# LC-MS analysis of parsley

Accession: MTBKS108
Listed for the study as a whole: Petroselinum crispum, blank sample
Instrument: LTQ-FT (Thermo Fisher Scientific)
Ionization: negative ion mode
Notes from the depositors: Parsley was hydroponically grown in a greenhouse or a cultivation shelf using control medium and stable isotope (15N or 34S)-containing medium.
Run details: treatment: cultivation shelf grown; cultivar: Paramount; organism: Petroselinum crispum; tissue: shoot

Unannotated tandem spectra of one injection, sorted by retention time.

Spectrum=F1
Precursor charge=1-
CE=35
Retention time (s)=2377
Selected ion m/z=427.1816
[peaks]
381.218; 100.0
$$$$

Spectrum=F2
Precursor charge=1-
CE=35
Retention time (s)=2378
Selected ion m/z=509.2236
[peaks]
463.229; 100.0
$$$$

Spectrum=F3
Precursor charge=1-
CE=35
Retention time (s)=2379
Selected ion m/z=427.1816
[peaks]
381.217; 100.0
$$$$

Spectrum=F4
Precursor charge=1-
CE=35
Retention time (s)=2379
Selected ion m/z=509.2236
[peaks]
449.334; 3.0
463.338; 44.1
464.296; 100.0
479.295; 2.2
491.410; 5.1
$$$$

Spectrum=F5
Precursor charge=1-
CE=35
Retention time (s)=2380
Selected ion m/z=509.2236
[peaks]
463.247; 100.0
$$$$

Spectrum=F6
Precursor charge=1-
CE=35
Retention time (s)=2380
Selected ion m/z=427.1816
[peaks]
381.209; 100.0
$$$$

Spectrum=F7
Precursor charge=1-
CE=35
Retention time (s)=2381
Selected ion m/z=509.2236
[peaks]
175.085; 2.2
333.307; 4.6
361.364; 1.6
377.318; 1.4
389.091; 1.3
390.252; 2.9
403.118; 2.2
429.404; 2.6
449.345; 3.0
463.315; 80.8
464.304; 100.0
479.315; 3.2
491.314; 8.1
492.249; 1.9
$$$$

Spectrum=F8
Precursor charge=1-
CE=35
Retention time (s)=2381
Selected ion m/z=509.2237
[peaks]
463.296; 100.0
$$$$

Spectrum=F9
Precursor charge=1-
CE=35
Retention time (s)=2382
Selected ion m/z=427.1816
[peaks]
381.222; 100.0
$$$$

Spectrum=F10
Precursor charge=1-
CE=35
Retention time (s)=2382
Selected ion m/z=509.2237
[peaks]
297.928; 1.1
327.157; 1.1
333.307; 1.7
376.433; 1.1
390.321; 1.0
424.118; 1.8
448.382; 2.5
464.207; 100.0
464.861; 1.1
466.160; 3.5
474.114; 1.9
480.286; 4.6
491.385; 6.0
492.218; 5.9
$$$$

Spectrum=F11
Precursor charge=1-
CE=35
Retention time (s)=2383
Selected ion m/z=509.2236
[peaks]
463.197; 100.0
$$$$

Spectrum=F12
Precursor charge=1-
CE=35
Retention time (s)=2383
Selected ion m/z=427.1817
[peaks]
381.241; 100.0
$$$$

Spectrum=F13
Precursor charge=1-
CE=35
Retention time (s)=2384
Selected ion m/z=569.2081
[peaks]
197.240; 1.3
375.274; 2.0
377.346; 1.1
393.382; 21.1
403.234; 1.1
407.432; 1.1
419.144; 2.8
437.251; 1.4
525.276; 100.0
551.310; 14.6
$$$$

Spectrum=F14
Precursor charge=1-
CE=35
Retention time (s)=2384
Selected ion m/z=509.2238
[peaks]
462.567; 12.6
463.288; 100.0
490.554; 1.4
491.323; 1.6
$$$$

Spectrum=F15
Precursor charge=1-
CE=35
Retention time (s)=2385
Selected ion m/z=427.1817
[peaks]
381.220; 100.0
$$$$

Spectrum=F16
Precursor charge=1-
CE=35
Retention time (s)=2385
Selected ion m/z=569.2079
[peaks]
375.445; 1.3
393.355; 12.1
419.318; 1.3
509.378; 1.4
525.384; 100.0
550.669; 2.0
551.397; 11.3
$$$$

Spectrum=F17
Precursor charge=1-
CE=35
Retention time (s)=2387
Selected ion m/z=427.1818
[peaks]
145.120; 1.8
162.931; 3.1
192.064; 5.5
219.149; 2.6
247.225; 1.5
347.245; 1.5
353.305; 1.2
365.024; 1.8
381.308; 100.0
399.402; 1.9
409.257; 2.4
$$$$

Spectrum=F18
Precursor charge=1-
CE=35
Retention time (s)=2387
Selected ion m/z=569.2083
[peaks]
375.406; 2.8
393.396; 12.3
407.269; 2.2
437.499; 1.6
509.495; 2.0
525.381; 100.0
550.228; 1.1
551.381; 13.8
$$$$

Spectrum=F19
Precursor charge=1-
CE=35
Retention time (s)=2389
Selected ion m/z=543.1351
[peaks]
499.210; 100.0
525.207; 1.5
$$$$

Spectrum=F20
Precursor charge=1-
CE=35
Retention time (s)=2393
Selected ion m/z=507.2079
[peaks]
174.970; 1.1
345.134; 3.9
447.301; 2.3
461.261; 100.0
488.249; 2.4
489.413; 3.2
$$$$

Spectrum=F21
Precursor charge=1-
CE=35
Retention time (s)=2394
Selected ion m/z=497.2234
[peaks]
156.996; 24.4
161.031; 12.0
175.045; 27.9
321.284; 99.8
335.155; 9.8
337.186; 4.6
377.242; 6.3
379.350; 20.2
417.327; 12.7
437.363; 87.0
450.820; 8.0
451.485; 56.4
461.230; 34.1
479.232; 100.0
$$$$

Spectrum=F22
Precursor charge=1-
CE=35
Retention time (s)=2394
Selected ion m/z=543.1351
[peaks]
305.304; 1.6
399.399; 5.8
439.327; 6.5
457.362; 8.4
476.896; 1.3
481.362; 7.6
483.476; 9.2
497.231; 6.6
499.311; 100.0
507.398; 2.5
513.344; 1.6
523.324; 2.3
524.483; 3.5
525.161; 25.1
$$$$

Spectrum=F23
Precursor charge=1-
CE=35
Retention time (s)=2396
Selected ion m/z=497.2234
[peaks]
156.953; 14.1
160.927; 16.7
174.966; 42.1
271.254; 6.9
321.241; 88.9
335.231; 9.5
337.171; 6.8
379.294; 25.8
391.211; 9.3
435.335; 8.1
437.278; 100.0
451.350; 47.7
461.281; 41.3
479.337; 84.0
$$$$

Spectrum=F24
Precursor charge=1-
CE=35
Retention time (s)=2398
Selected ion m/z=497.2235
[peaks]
153.052; 6.7
156.959; 19.4
161.007; 11.4
174.981; 55.7
317.037; 5.4
321.324; 62.6
335.352; 5.3
379.326; 13.4
417.199; 11.4
437.337; 61.1
450.660; 15.8
451.425; 46.2
461.257; 40.6
479.295; 100.0
$$$$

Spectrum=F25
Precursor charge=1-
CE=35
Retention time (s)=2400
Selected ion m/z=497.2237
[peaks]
157.108; 8.2
158.958; 9.2
161.020; 12.5
174.993; 48.9
321.259; 78.7
334.200; 9.0
335.336; 14.2
379.315; 11.8
391.337; 9.4
417.496; 7.9
437.355; 61.0
451.309; 51.0
461.339; 33.8
479.220; 100.0
$$$$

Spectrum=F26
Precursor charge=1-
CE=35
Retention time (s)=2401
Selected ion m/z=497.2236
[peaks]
160.944; 12.7
175.026; 37.3
179.943; 7.0
321.290; 83.3
346.249; 6.0
379.333; 8.5
393.391; 5.4
417.334; 8.9
435.526; 8.5
437.339; 69.5
451.156; 100.0
453.255; 9.2
461.357; 31.1
479.309; 72.2
$$$$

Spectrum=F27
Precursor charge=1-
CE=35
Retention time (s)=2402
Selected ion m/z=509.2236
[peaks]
463.311; 100.0
$$$$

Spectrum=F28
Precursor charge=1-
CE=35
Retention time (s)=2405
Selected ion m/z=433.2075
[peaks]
387.235; 100.0
$$$$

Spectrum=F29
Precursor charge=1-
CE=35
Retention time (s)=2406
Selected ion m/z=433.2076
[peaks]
387.240; 100.0
$$$$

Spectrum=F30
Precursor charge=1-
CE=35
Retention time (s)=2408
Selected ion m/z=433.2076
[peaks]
387.277; 100.0
$$$$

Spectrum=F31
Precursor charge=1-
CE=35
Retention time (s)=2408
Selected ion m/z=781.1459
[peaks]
489.186; 17.7
531.203; 15.3
573.030; 1.7
693.241; 100.0
736.951; 13.4
$$$$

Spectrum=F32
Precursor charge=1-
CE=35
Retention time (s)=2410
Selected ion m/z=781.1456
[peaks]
489.269; 16.4
531.307; 12.7
555.267; 1.1
573.251; 1.8
633.352; 1.4
651.242; 1.3
693.273; 100.0
736.920; 11.7
$$$$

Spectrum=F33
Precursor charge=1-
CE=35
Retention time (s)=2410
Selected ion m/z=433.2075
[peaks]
387.247; 100.0
$$$$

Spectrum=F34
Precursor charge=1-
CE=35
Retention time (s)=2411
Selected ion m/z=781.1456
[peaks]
489.314; 17.5
531.270; 11.3
555.157; 1.1
573.092; 1.5
633.213; 1.2
693.228; 100.0
736.422; 2.0
737.078; 11.6
$$$$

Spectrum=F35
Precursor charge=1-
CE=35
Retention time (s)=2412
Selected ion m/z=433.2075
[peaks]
387.227; 100.0
$$$$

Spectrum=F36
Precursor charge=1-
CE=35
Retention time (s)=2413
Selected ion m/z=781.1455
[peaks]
489.254; 20.5
531.250; 11.4
555.185; 1.2
573.140; 1.2
633.350; 1.0
651.283; 1.2
693.208; 100.0
736.950; 12.2
$$$$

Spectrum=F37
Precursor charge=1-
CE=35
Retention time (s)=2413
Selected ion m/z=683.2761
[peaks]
269.259; 11.7
475.412; 5.4
499.437; 6.1
507.261; 87.9
511.659; 5.0
521.596; 10.2
538.230; 8.0
545.147; 17.3
563.273; 100.0
604.645; 7.0
622.759; 4.9
639.493; 10.1
664.558; 12.2
665.393; 42.8
$$$$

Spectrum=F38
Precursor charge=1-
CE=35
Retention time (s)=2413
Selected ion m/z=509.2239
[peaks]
283.261; 1.5
333.233; 1.7
335.240; 1.5
377.339; 1.3
447.240; 2.0
448.452; 2.8
449.273; 1.7
461.364; 1.2
463.238; 100.0
463.897; 1.1
465.176; 13.0
490.504; 2.3
491.315; 8.8
$$$$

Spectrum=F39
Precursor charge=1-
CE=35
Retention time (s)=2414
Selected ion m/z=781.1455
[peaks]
447.295; 2.1
489.186; 6.5
490.324; 13.1
531.167; 5.5
532.240; 10.6
573.821; 1.7
574.497; 1.6
619.425; 2.0
693.433; 20.3
694.241; 100.0
696.064; 1.9
736.807; 1.5
737.866; 15.5
763.653; 1.4
$$$$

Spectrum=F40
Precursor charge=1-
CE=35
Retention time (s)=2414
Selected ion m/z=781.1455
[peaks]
489.210; 19.3
531.225; 13.0
555.261; 1.1
572.997; 1.4
633.236; 1.4
693.198; 100.0
736.466; 2.1
737.067; 14.4
$$$$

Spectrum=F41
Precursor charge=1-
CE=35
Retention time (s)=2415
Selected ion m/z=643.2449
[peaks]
225.205; 27.0
299.318; 20.7
449.669; 12.7
467.414; 39.8
484.655; 13.3
509.690; 44.4
511.566; 47.6
549.712; 38.3
555.480; 59.4
582.430; 58.2
596.081; 18.5
601.676; 14.1
624.368; 34.7
625.264; 100.0
$$$$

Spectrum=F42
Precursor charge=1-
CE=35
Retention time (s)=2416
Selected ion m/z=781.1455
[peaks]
489.268; 5.4
490.194; 11.9
531.159; 4.6
532.314; 14.8
634.437; 1.1
652.168; 1.3
693.307; 13.9
694.289; 100.0
695.647; 1.5
737.417; 6.8
738.177; 10.3
764.461; 1.4
$$$$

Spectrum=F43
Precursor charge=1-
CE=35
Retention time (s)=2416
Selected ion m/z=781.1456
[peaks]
489.224; 17.4
531.275; 13.2
555.269; 1.4
573.113; 1.7
633.168; 1.8
693.194; 100.0
736.874; 12.3
$$$$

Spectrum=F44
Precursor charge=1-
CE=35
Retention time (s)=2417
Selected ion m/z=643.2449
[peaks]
209.206; 5.4
225.052; 17.2
337.305; 8.4
381.390; 19.8
457.157; 17.7
467.328; 60.4
499.605; 7.0
555.568; 39.2
556.384; 9.1
563.723; 10.3
599.323; 21.8
601.203; 9.5
624.458; 18.9
625.396; 100.0
$$$$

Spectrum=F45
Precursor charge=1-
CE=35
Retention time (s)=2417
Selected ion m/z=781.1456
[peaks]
448.656; 1.2
489.272; 9.8
490.257; 12.7
531.257; 3.3
532.271; 11.6
573.099; 1.1
573.987; 2.9
607.389; 1.6
693.358; 25.7
694.312; 100.0
736.506; 1.4
737.931; 11.4
764.290; 1.4
$$$$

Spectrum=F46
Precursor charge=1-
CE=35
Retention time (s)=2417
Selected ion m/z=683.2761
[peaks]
269.077; 15.7
489.372; 32.8
493.413; 15.0
504.740; 9.9
507.400; 97.1
509.459; 16.1
521.293; 18.2
545.301; 23.4
561.289; 17.3
563.258; 100.0
581.171; 16.1
623.237; 49.8
664.557; 38.5
665.420; 33.1
$$$$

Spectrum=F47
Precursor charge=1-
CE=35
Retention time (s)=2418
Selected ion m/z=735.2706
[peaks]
369.246; 28.7
413.002; 22.2
573.165; 20.5
591.415; 12.1
614.533; 16.6
647.254; 21.1
648.246; 13.7
649.434; 40.1
686.978; 15.9
690.335; 16.2
691.355; 100.0
699.524; 28.4
716.315; 23.1
717.365; 71.1
$$$$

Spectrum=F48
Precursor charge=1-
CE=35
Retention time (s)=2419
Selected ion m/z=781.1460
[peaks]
489.196; 17.0
531.181; 12.9
555.193; 1.2
573.118; 1.9
633.295; 2.0
693.202; 100.0
736.891; 12.6
$$$$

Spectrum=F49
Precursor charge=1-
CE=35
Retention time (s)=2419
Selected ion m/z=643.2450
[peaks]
225.181; 24.4
277.154; 93.4
278.068; 23.4
309.232; 16.6
321.881; 71.9
458.306; 23.4
467.473; 20.1
481.087; 26.4
482.432; 25.3
554.068; 27.8
555.979; 37.2
600.278; 100.0
625.304; 19.3
626.463; 59.6
$$$$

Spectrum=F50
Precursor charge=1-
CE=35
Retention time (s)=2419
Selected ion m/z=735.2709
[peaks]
368.832; 51.2
412.838; 96.2
532.824; 17.1
543.130; 26.6
573.352; 26.5
631.561; 38.3
648.548; 46.8
649.331; 22.5
690.381; 48.8
691.425; 100.0
699.559; 33.3
705.348; 21.8
716.794; 30.2
717.490; 25.3
$$$$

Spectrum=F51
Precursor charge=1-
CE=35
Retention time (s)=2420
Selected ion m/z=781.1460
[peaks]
489.222; 10.9
490.218; 14.1
531.253; 2.9
532.261; 6.8
574.201; 2.4
619.415; 1.5
634.506; 1.4
652.433; 1.7
693.236; 22.8
694.247; 100.0
695.963; 2.1
737.514; 9.9
738.171; 7.2
763.550; 1.4
$$$$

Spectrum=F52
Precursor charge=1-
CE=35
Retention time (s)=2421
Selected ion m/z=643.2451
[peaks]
219.058; 5.5
235.055; 20.3
277.042; 100.0
304.300; 6.3
462.414; 7.2
465.365; 5.8
467.320; 5.3
488.239; 5.2
537.468; 7.8
598.379; 7.1
599.403; 9.3
606.534; 5.2
624.664; 8.9
625.562; 12.8
$$$$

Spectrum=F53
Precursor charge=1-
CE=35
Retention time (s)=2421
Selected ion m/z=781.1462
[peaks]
489.240; 18.3
531.237; 13.7
555.255; 1.5
573.146; 1.8
633.192; 1.1
693.214; 100.0
695.053; 1.1
737.019; 12.2
$$$$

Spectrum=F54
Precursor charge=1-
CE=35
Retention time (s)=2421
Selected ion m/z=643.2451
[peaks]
225.160; 29.0
277.248; 100.0
278.147; 62.5
299.182; 45.7
320.940; 36.0
321.700; 75.3
461.213; 30.8
467.697; 41.1
469.139; 41.2
493.470; 32.3
584.319; 31.8
598.561; 39.7
599.975; 35.7
626.536; 83.6
$$$$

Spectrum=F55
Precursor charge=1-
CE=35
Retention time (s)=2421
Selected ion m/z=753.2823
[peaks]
276.984; 12.2
299.340; 2.7
320.940; 6.1
431.254; 100.0
608.601; 2.2
667.491; 4.7
693.402; 2.2
708.283; 2.4
709.492; 3.4
715.866; 2.0
730.698; 4.2
732.183; 1.9
735.559; 8.7
737.765; 1.9
$$$$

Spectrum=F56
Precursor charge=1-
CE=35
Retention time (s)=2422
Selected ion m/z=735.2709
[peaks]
369.023; 26.2
412.824; 22.2
447.059; 10.4
573.238; 9.5
597.586; 14.4
613.419; 17.1
649.252; 11.0
690.310; 48.2
691.355; 100.0
699.493; 13.2
705.175; 13.9
713.456; 20.8
716.516; 45.6
717.518; 56.9
$$$$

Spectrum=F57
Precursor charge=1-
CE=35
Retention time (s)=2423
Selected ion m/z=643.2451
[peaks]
252.967; 35.3
317.042; 16.1
320.931; 100.0
371.362; 32.8
467.374; 15.5
481.528; 29.6
489.323; 15.0
498.472; 65.4
512.131; 16.2
556.313; 43.1
595.094; 43.5
599.295; 95.1
624.251; 25.8
625.479; 15.5
$$$$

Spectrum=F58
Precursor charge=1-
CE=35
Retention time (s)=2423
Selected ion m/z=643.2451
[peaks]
265.848; 16.3
276.695; 55.6
277.717; 89.3
316.989; 32.4
320.812; 38.4
321.811; 45.3
508.054; 25.7
510.706; 23.1
524.342; 17.3
555.278; 55.9
556.308; 16.2
600.277; 100.0
625.556; 24.4
626.201; 77.0
$$$$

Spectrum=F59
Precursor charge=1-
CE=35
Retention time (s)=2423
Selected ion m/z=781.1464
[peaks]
489.240; 19.7
531.151; 14.3
555.348; 1.2
573.019; 1.4
633.017; 1.3
693.198; 100.0
736.890; 13.2
$$$$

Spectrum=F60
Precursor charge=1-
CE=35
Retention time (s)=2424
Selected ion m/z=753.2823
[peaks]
276.910; 19.0
320.681; 4.3
337.155; 2.0
360.238; 1.9
387.168; 2.2
431.219; 100.0
575.097; 2.5
591.273; 4.2
609.526; 2.2
693.148; 1.8
709.295; 6.7
716.840; 1.9
735.421; 6.2
737.587; 1.6
$$$$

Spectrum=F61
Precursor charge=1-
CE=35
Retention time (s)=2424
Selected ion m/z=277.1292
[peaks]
131.056; 46.8
146.139; 3.6
147.162; 43.6
159.020; 20.6
189.133; 10.8
191.209; 45.3
194.916; 8.7
204.927; 6.6
216.971; 12.6
230.920; 22.2
233.171; 42.1
249.116; 14.4
259.100; 100.0
$$$$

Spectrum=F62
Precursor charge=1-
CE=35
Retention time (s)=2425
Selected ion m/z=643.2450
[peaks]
201.045; 29.3
224.834; 100.0
320.296; 47.4
337.331; 25.2
349.053; 36.2
417.304; 39.4
465.158; 32.2
466.539; 64.1
467.339; 29.8
522.234; 39.4
583.630; 64.0
608.304; 30.4
624.623; 59.7
625.562; 74.1
$$$$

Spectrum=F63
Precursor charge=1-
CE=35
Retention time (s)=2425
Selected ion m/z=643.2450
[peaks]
277.058; 100.0
277.908; 51.1
358.337; 16.8
408.144; 15.9
453.732; 25.6
468.374; 18.8
482.517; 18.6
507.182; 18.6
540.840; 26.2
551.359; 16.3
571.394; 21.2
600.095; 46.2
616.309; 32.3
626.556; 49.0
$$$$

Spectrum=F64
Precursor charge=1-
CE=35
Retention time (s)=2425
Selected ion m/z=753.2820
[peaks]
235.150; 1.7
276.931; 9.5
293.207; 1.7
320.028; 2.4
431.267; 100.0
607.842; 2.2
632.138; 2.3
693.522; 4.3
708.229; 2.7
709.658; 5.0
721.252; 2.5
731.062; 1.9
734.472; 5.5
735.588; 1.9
$$$$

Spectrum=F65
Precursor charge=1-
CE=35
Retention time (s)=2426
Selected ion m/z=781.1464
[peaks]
489.263; 17.6
531.234; 10.8
555.181; 1.4
573.166; 1.6
693.210; 100.0
694.785; 1.5
736.321; 2.3
736.974; 13.7
$$$$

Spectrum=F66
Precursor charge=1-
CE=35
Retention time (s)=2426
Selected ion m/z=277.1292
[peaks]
130.957; 10.3
145.956; 12.1
174.874; 39.1
199.058; 49.3
201.163; 16.4
208.189; 44.3
217.026; 47.6
220.241; 12.0
231.000; 15.6
233.153; 100.0
235.109; 55.4
241.144; 38.7
$$$$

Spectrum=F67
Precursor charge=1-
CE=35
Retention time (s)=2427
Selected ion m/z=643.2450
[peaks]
319.120; 27.1
413.260; 4.8
443.467; 4.1
445.674; 11.3
448.497; 30.7
467.305; 100.0
492.494; 15.1
545.526; 26.2
556.711; 18.5
599.133; 4.8
607.309; 22.4
611.264; 6.1
613.232; 8.5
625.305; 35.4
$$$$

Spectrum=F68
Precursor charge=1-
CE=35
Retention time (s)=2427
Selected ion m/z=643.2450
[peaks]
276.950; 37.7
313.026; 36.6
320.843; 50.7
321.783; 39.3
425.340; 33.3
467.564; 57.4
468.445; 32.5
521.967; 100.0
523.674; 39.6
584.401; 38.9
608.615; 45.0
625.336; 61.2
626.417; 57.5
629.475; 31.2
$$$$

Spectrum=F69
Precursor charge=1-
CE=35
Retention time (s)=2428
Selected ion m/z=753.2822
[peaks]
276.962; 11.5
320.842; 9.5
431.223; 100.0
575.535; 2.0
608.331; 2.2
631.482; 2.8
633.149; 1.7
661.444; 2.1
689.611; 1.7
691.261; 2.4
708.306; 3.4
731.057; 3.7
734.402; 1.9
735.209; 4.7
$$$$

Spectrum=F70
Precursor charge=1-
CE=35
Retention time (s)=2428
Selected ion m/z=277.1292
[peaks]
113.137; 42.8
146.950; 22.0
148.956; 7.4
154.034; 48.1
189.218; 29.8
197.217; 11.0
203.058; 21.3
205.059; 44.4
216.972; 22.1
219.011; 17.7
233.247; 70.2
259.170; 100.0
262.007; 17.1
$$$$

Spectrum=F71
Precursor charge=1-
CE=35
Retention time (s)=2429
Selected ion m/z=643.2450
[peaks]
226.847; 6.7
277.116; 63.8
320.743; 29.9
447.315; 17.5
465.553; 49.6
466.379; 100.0
467.442; 61.5
471.179; 15.9
481.419; 18.7
498.077; 16.6
555.581; 30.7
599.419; 25.7
624.888; 28.0
625.545; 9.2
$$$$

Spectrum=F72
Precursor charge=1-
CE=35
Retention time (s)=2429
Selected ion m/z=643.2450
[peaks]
276.970; 100.0
278.029; 92.1
320.757; 21.7
321.942; 49.8
464.451; 28.3
467.237; 90.8
510.809; 37.3
554.001; 39.3
579.457; 24.2
582.518; 31.8
597.420; 25.4
600.315; 40.5
625.313; 61.8
626.283; 56.9
$$$$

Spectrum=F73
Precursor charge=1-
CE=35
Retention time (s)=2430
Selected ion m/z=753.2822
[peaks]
276.872; 13.9
386.739; 3.2
431.286; 100.0
571.252; 5.6
587.570; 3.3
591.378; 3.1
608.311; 6.0
631.464; 5.2
637.368; 4.8
655.441; 3.6
709.549; 5.2
731.711; 9.2
734.705; 7.1
735.450; 8.3
$$$$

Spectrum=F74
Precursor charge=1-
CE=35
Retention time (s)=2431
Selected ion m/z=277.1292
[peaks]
96.921; 71.4
131.102; 57.7
134.145; 20.8
146.009; 100.0
163.931; 34.8
173.086; 42.8
186.922; 16.6
189.147; 76.9
190.157; 17.2
217.191; 67.7
230.871; 26.2
233.029; 33.6
243.112; 56.1
259.105; 37.3
$$$$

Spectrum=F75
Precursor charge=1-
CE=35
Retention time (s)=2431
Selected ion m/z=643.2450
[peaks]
225.210; 8.6
276.952; 100.0
320.384; 63.9
355.083; 11.5
448.412; 31.4
465.490; 39.6
466.501; 20.3
480.204; 10.6
481.467; 11.2
560.660; 8.1
598.843; 7.9
606.403; 9.1
624.453; 29.6
625.367; 30.0
$$$$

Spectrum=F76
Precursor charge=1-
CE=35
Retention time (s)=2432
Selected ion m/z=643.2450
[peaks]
225.249; 23.3
256.179; 22.0
276.920; 55.7
278.065; 25.0
452.320; 37.5
466.326; 36.2
467.445; 50.4
481.411; 44.4
524.179; 20.8
565.165; 22.3
583.309; 30.2
611.898; 33.3
625.589; 100.0
626.402; 91.7
$$$$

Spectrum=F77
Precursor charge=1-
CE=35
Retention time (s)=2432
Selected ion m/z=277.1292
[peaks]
136.960; 21.0
146.123; 74.9
155.190; 39.3
159.107; 37.8
165.077; 16.8
179.211; 85.8
180.071; 81.2
189.108; 40.5
203.025; 25.4
231.239; 40.3
232.778; 22.3
241.231; 19.5
259.233; 75.2
261.941; 100.0
$$$$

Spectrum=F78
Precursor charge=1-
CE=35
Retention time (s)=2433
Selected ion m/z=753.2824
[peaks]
276.910; 7.3
431.294; 100.0
575.565; 5.2
576.775; 20.7
577.595; 10.8
591.318; 4.6
623.457; 4.5
663.396; 4.3
665.412; 11.2
674.292; 4.2
708.397; 11.7
709.581; 8.3
733.363; 10.9
734.283; 12.3
$$$$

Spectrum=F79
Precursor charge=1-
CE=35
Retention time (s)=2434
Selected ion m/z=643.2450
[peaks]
235.180; 3.5
276.858; 100.0
404.496; 3.4
462.273; 9.5
465.388; 19.4
466.429; 63.5
467.551; 18.3
580.392; 6.8
596.320; 5.0
599.559; 3.9
607.284; 7.0
616.472; 7.7
624.128; 7.5
625.124; 8.2
$$$$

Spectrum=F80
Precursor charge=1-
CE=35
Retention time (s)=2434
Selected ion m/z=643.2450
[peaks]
276.963; 58.3
278.014; 88.1
321.767; 100.0
362.216; 23.5
463.357; 20.9
466.205; 80.5
468.404; 43.9
525.389; 24.6
584.238; 26.1
597.894; 21.1
600.198; 22.5
614.669; 23.2
625.368; 24.4
626.373; 55.2
$$$$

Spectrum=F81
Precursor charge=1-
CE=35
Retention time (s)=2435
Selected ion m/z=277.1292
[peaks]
97.051; 8.0
131.036; 61.8
136.842; 14.1
143.105; 4.5
153.933; 9.8
158.957; 4.5
179.083; 9.5
189.156; 12.5
215.085; 25.2
217.193; 100.0
217.922; 6.3
233.143; 70.3
259.146; 93.0
$$$$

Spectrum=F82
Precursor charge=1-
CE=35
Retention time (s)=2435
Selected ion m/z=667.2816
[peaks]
276.898; 3.5
301.151; 1.5
320.107; 1.2
345.150; 13.4
495.363; 3.3
505.439; 2.3
510.373; 1.3
537.468; 1.0
581.266; 100.0
623.276; 13.3
631.380; 1.9
649.144; 11.8
$$$$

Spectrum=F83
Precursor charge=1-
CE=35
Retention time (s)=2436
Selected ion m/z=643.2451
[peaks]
448.324; 33.1
449.101; 12.8
465.371; 78.8
466.427; 100.0
467.355; 48.1
481.396; 49.5
493.475; 11.5
556.145; 19.8
598.577; 13.9
614.400; 15.2
624.581; 19.9
625.338; 17.6
626.102; 22.5
626.737; 8.8
$$$$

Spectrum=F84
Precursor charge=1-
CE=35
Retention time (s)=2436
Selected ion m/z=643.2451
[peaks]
277.017; 55.9
278.032; 63.5
320.686; 52.0
354.013; 24.7
388.104; 21.3
435.843; 20.3
465.312; 23.0
467.125; 100.0
468.364; 51.9
528.689; 20.9
581.175; 22.1
600.384; 34.3
625.711; 36.9
626.385; 79.8
$$$$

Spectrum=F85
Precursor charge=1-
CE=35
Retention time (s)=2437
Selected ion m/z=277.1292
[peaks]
96.939; 12.7
112.981; 12.5
130.971; 13.8
141.134; 20.3
145.952; 16.0
163.959; 10.8
195.145; 13.7
202.957; 19.1
219.120; 11.3
233.276; 10.0
233.985; 13.8
248.872; 6.7
259.203; 100.0
262.029; 25.1
$$$$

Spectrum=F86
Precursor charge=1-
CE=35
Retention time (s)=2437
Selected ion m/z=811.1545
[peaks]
477.050; 1.8
519.211; 97.4
543.222; 1.4
561.249; 39.3
563.476; 2.3
585.221; 3.8
603.074; 6.8
605.226; 47.9
663.285; 3.9
723.220; 100.0
724.429; 1.5
725.133; 1.6
766.416; 12.8
767.055; 69.3
$$$$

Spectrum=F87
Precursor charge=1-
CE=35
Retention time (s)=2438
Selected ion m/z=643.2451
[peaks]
234.963; 5.6
319.313; 8.5
447.232; 6.2
465.477; 28.8
466.539; 100.0
467.352; 62.2
580.493; 19.3
581.894; 6.7
585.403; 6.7
598.605; 10.5
624.111; 20.9
624.781; 17.3
625.505; 50.9
626.488; 5.6
$$$$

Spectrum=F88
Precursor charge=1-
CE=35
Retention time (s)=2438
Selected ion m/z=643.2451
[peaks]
276.920; 51.8
277.926; 34.4
320.743; 22.8
321.716; 13.7
464.697; 11.6
466.406; 11.9
467.359; 100.0
468.485; 26.7
541.420; 12.2
570.364; 16.7
600.393; 22.7
625.401; 42.8
626.433; 28.8
627.560; 12.2
$$$$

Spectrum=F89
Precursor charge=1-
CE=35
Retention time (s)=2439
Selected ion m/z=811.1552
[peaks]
315.218; 1.5
519.306; 100.0
561.256; 37.1
563.196; 1.1
585.300; 5.1
603.144; 6.9
605.257; 28.2
663.189; 4.4
723.213; 90.4
724.751; 3.3
766.342; 5.4
766.972; 63.2
$$$$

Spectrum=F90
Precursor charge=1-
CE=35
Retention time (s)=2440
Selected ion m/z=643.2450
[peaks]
224.936; 4.0
447.383; 7.2
449.507; 12.2
466.346; 100.0
467.420; 26.9
476.081; 4.6
481.394; 7.2
508.210; 7.0
553.494; 5.0
569.215; 4.8
597.227; 4.0
599.371; 8.9
624.431; 16.7
625.510; 9.5
$$$$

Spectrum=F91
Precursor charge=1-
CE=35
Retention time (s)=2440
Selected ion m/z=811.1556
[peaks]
357.296; 1.3
477.405; 1.8
519.190; 100.0
543.268; 1.8
561.243; 34.7
585.305; 2.4
603.052; 6.0
605.233; 19.1
663.167; 3.8
723.159; 83.1
724.178; 1.4
725.049; 3.0
766.341; 5.3
766.961; 55.4
$$$$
